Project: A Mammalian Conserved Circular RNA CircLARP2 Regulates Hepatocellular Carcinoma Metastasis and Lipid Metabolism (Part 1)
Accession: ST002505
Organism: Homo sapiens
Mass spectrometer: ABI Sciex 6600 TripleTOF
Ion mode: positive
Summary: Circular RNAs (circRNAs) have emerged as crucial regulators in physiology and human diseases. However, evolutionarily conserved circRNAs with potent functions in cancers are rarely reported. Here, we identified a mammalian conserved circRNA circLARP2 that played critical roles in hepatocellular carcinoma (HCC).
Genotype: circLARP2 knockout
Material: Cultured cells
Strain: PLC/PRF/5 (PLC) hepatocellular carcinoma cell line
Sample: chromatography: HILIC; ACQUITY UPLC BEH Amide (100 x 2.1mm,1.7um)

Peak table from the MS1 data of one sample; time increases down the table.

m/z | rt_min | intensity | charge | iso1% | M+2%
147.076 | 6.11 | 2.4e3 | - | - | -
416.160 | 6.12 | 3.4e3 | - | - | -
765.855 | 6.12 | 2.4e3 | - | - | -
150.011 | 6.13 | 4.3e3 | - | - | -
758.367 | 6.13 | 2.3e3 | - | - | -
169.057 | 6.13 | 2.2e3 | - | - | -
155.975 | 6.14 | 6.7e3 | - | - | -
385.256 | 6.14 | 3.4e3 | - | - | -
291.050 | 6.14 | 3.0e3 | - | - | -
274.090 | 6.14 | 2.8e3 | - | - | -
365.103 | 6.15 | 1.7e4 | 1 | 16 | -
381.075 | 6.15 | 1.4e4 | - | - | -
247.165 | 6.15 | 4.9e3 | - | - | -
227.099 | 6.15 | 3.6e3 | - | - | -
430.277 | 6.15 | 2.5e3 | - | - | -
367.117 | 6.16 | 4.1e3 | - | - | -
424.105 | 6.16 | 4.1e3 | - | - | -
301.146 | 6.16 | 3.3e3 | - | - | -
385.216 | 6.16 | 3.2e3 | 1 | 24 | -
383.087 | 6.16 | 2.4e3 | - | - | -
298.095 | 6.16 | 2.1e3 | - | - | -
124.086 | 6.17 | 1.4e4 | 1 | 14 | -
301.081 | 6.17 | 1.4e4 | - | - | -
217.153 | 6.17 | 1.2e4 | 1 | 20 | -
118.085 | 6.17 | 8.6e3 | - | - | -
1078.545 | 6.17 | 8.2e3 | 1 | 59 | 24
150.056 | 6.17 | 7.0e3 | - | - | -
101.059 | 6.17 | 6.7e3 | - | - | -
212.101 | 6.17 | 4.3e3 | - | - | -
253.200 | 6.17 | 3.9e3 | - | - | -
1056.559 | 6.17 | 3.1e3 | - | - | -
345.046 | 6.17 | 3.0e3 | - | - | -
366.136 | 6.17 | 2.7e3 | - | - | -
100.074 | 6.17 | 2.7e3 | - | - | -
257.124 | 6.17 | 2.3e3 | - | - | -
153.112 | 6.17 | 2.2e3 | - | - | -
799.423 | 6.18 | 8.2e3 | 1 | 44 | -
821.403 | 6.18 | 5.9e3 | 1 | 44 | -
663.231 | 6.18 | 4.6e3 | - | - | -
156.100 | 6.18 | 4.5e3 | - | - | -
284.109 | 6.19 | 1.2e4 | - | - | -
421.131 | 6.19 | 7.2e3 | - | - | -
664.219 | 6.19 | 6.5e3 | - | - | -
595.145 | 6.19 | 4.0e3 | - | - | -
198.973 | 6.21 | 5.0e3 | - | - | -
678.229 | 6.21 | 4.4e3 | - | - | -
921.316 | 6.21 | 3.6e3 | - | - | -
226.084 | 6.22 | 6.2e3 | - | - | -
713.172 | 6.22 | 6.0e3 | 1 | 36 | -
341.101 | 6.22 | 2.7e3 | - | - | -
522.200 | 6.22 | 2.6e3 | - | - | -
935.330 | 6.22 | 2.3e3 | - | - | -
417.234 | 6.23 | 9.1e3 | - | - | -
673.727 | 6.23 | 5.4e3 | - | - | -
1029.414 | 6.23 | 3.9e3 | - | - | -
403.217 | 6.23 | 3.3e3 | - | - | -
282.096 | 6.24 | 1.8e4 | - | - | -
1067.364 | 6.24 | 5.8e3 | 1 | 34 | -
573.145 | 6.24 | 4.1e3 | - | - | -
526.198 | 6.24 | 2.6e3 | - | - | -
662.728 | 6.24 | 2.2e3 | - | - | -
537.693 | 6.25 | 1.3e4 | - | - | -
302.072 | 6.25 | 8.4e3 | - | - | -
362.208 | 6.25 | 8.4e3 | - | - | -
513.612 | 6.25 | 7.4e3 | - | - | -
98.984 | 6.25 | 3.7e3 | - | - | -
536.524 | 6.25 | 2.6e3 | - | - | -
654.747 | 6.25 | 2.5e3 | - | - | -
559.173 | 6.26 | 3.5e3 | - | - | -
541.200 | 6.26 | 2.9e3 | - | - | -
124.997 | 6.26 | 2.6e3 | - | - | -
441.175 | 6.26 | 2.5e3 | - | - | -
356.074 | 6.26 | 2.3e3 | - | - | -
133.061 | 6.26 | 2.1e3 | - | - | -
802.285 | 6.27 | 4.0e3 | - | - | -
545.176 | 6.27 | 3.6e3 | - | - | -
258.800 | 6.27 | 2.5e3 | - | - | -
313.100 | 6.28 | 1.1e4 | - | - | -
232.168 | 6.28 | 1.0e4 | 1 | 20 | -
162.076 | 6.28 | 9.6e3 | - | - | -
283.105 | 6.28 | 6.5e3 | - | - | -
332.093 | 6.28 | 4.6e3 | - | - | -
456.074 | 6.28 | 4.5e3 | - | - | -
563.193 | 6.28 | 2.7e3 | - | - | -
868.280 | 6.28 | 2.7e3 | - | - | -
522.210 | 6.28 | 2.5e3 | - | - | -
550.118 | 6.29 | 7.7e3 | - | - | -
523.196 | 6.29 | 6.7e3 | - | - | -
274.090 | 6.29 | 6.4e3 | 1 | 25 | -
540.198 | 6.29 | 5.2e3 | - | - | -
664.212 | 6.29 | 5.2e3 | - | - | -
556.165 | 6.29 | 3.4e3 | - | - | -
528.133 | 6.30 | 7.8e3 | - | - | -
809.403 | 6.30 | 5.7e3 | - | - | -
829.205 | 6.30 | 4.5e3 | - | - | -
361.087 | 6.30 | 4.4e3 | - | - | -
807.208 | 6.30 | 3.8e3 | - | - | -
1107.602 | 6.30 | 3.3e3 | - | - | -
592.177 | 6.30 | 3.0e3 | - | - | -
333.102 | 6.31 | 8.1e3 | - | - | -
293.015 | 6.31 | 5.4e3 | - | - | -
385.127 | 6.31 | 3.8e3 | - | - | -
287.008 | 6.31 | 3.7e3 | - | - | -
572.100 | 6.31 | 2.6e3 | - | - | -
301.078 | 6.31 | 2.5e3 | - | - | -
612.182 | 6.31 | 2.1e3 | - | - | -
132.075 | 6.32 | 6.0e3 | - | - | -
279.225 | 6.32 | 5.6e3 | - | - | -
407.115 | 6.32 | 5.1e3 | 1 | 24 | -
261.143 | 6.32 | 3.8e3 | - | - | -
222.024 | 6.32 | 2.7e3 | - | - | -
459.275 | 6.32 | 2.5e3 | - | - | -
802.071 | 6.33 | 5.2e3 | 3 | 160 | -
434.123 | 6.33 | 5.1e3 | - | - | -
825.050 | 6.33 | 4.9e3 | - | - | -
632.152 | 6.33 | 3.7e3 | - | - | -
288.228 | 6.33 | 3.1e3 | - | - | -
480.261 | 6.33 | 3.1e3 | - | - | -
810.400 | 6.33 | 3.0e3 | - | - | -
991.768 | 6.33 | 3.0e3 | - | - | -
122.070 | 6.33 | 2.7e3 | - | - | -
493.139 | 6.33 | 2.2e3 | - | - | -
979.458 | 6.33 | 2.2e3 | - | - | -
246.181 | 6.33 | 2.2e3 | - | - | -
910.434 | 6.33 | 2.1e3 | - | - | -
375.195 | 6.34 | 1.1e4 | - | - | -
477.164 | 6.34 | 9.3e3 | - | - | -
803.069 | 6.34 | 8.3e3 | - | - | -
824.728 | 6.34 | 5.8e3 | - | - | -
809.734 | 6.34 | 5.5e3 | 3 | 84 | -
646.330 | 6.34 | 5.3e3 | 2 | 57 | -
658.345 | 6.34 | 5.3e3 | 1 | 27 | -
236.992 | 6.34 | 5.2e3 | - | - | -
225.035 | 6.34 | 4.8e3 | - | - | -
182.079 | 6.34 | 4.4e3 | 1 | 20 | -
484.111 | 6.34 | 4.2e3 | - | - | -
668.316 | 6.34 | 4.0e3 | - | - | -
304.159 | 6.34 | 3.5e3 | - | - | -
607.306 | 6.34 | 3.5e3 | 2 | 71 | -
214.104 | 6.34 | 3.3e3 | - | - | -
253.202 | 6.34 | 3.2e3 | - | - | -
471.158 | 6.34 | 3.0e3 | - | - | -
218.187 | 6.34 | 2.9e3 | - | - | -
816.734 | 6.34 | 2.9e3 | 3 | 213 | -
371.193 | 6.34 | 2.3e3 | - | - | -
917.425 | 6.34 | 2.2e3 | 3 | 162 | -
168.073 | 6.34 | 2.0e3 | - | - | -
159.076 | 6.36 | 1.0e4 | 1 | 7 | -
244.127 | 6.36 | 6.8e3 | - | - | -
341.096 | 6.36 | 6.8e3 | - | - | -
824.056 | 6.36 | 5.5e3 | - | - | -
338.097 | 6.36 | 4.2e3 | - | - | -
262.127 | 6.36 | 4.1e3 | - | - | -
602.054 | 6.36 | 4.0e3 | 2 | 52 | -
118.086 | 6.36 | 4.0e3 | - | - | -
986.784 | 6.36 | 3.8e3 | - | - | -
531.322 | 6.36 | 3.5e3 | - | - | -
363.083 | 6.36 | 3.0e3 | - | - | -
274.188 | 6.36 | 3.0e3 | - | - | -
829.719 | 6.36 | 2.7e3 | 3 | 103 | -
227.111 | 6.36 | 2.6e3 | - | - | -
831.395 | 6.36 | 2.1e3 | - | - | -
613.148 | 6.36 | 2.0e3 | - | - | -
157.060 | 6.37 | 7.0e3 | - | - | -
341.102 | 6.37 | 6.2e3 | - | - | -
370.072 | 6.37 | 5.2e3 | - | - | -
176.102 | 6.37 | 4.4e3 | - | - | -
986.461 | 6.37 | 3.6e3 | - | - | -
211.144 | 6.37 | 3.5e3 | - | - | -
669.337 | 6.37 | 3.3e3 | - | - | -
354.072 | 6.37 | 2.8e3 | - | - | -
601.805 | 6.37 | 2.6e3 | 2 | 97 | -
814.719 | 6.37 | 2.5e3 | 3 | 83 | -
468.256 | 6.37 | 2.4e3 | - | - | -
582.274 | 6.37 | 2.2e3 | - | - | -
279.035 | 6.37 | 2.2e3 | - | - | -
192.073 | 6.38 | 1.4e4 | - | - | -
383.115 | 6.38 | 1.2e4 | - | - | -
269.110 | 6.38 | 7.3e3 | 1 | 22 | -
72.080 | 6.38 | 5.6e3 | - | - | -
403.057 | 6.38 | 5.2e3 | - | - | -
293.083 | 6.38 | 4.8e3 | - | - | -
200.039 | 6.38 | 3.8e3 | - | - | -
220.065 | 6.38 | 3.5e3 | - | - | -
219.026 | 6.38 | 3.3e3 | - | - | -
406.129 | 6.38 | 2.9e3 | - | - | -
264.092 | 6.38 | 2.9e3 | - | - | -
392.054 | 6.38 | 2.8e3 | - | - | -
473.112 | 6.38 | 2.3e3 | - | - | -
242.110 | 6.38 | 2.1e3 | - | - | -
405.017 | 6.38 | 2.0e3 | - | - | -
389.045 | 6.39 | 9.4e3 | 1 | 14 | 32
1155.797 | 6.39 | 2.5e3 | 2 | 79 | -
253.199 | 6.39 | 2.3e3 | - | - | -
206.055 | 6.39 | 2.2e3 | - | - | -
533.099 | 6.40 | 1.1e4 | 1 | 17 | 10
188.033 | 6.40 | 5.4e3 | - | - | -
674.109 | 6.40 | 2.9e3 | - | - | -
1155.546 | 6.40 | 2.4e3 | 2 | 99 | -
657.325 | 6.40 | 2.2e3 | - | - | -
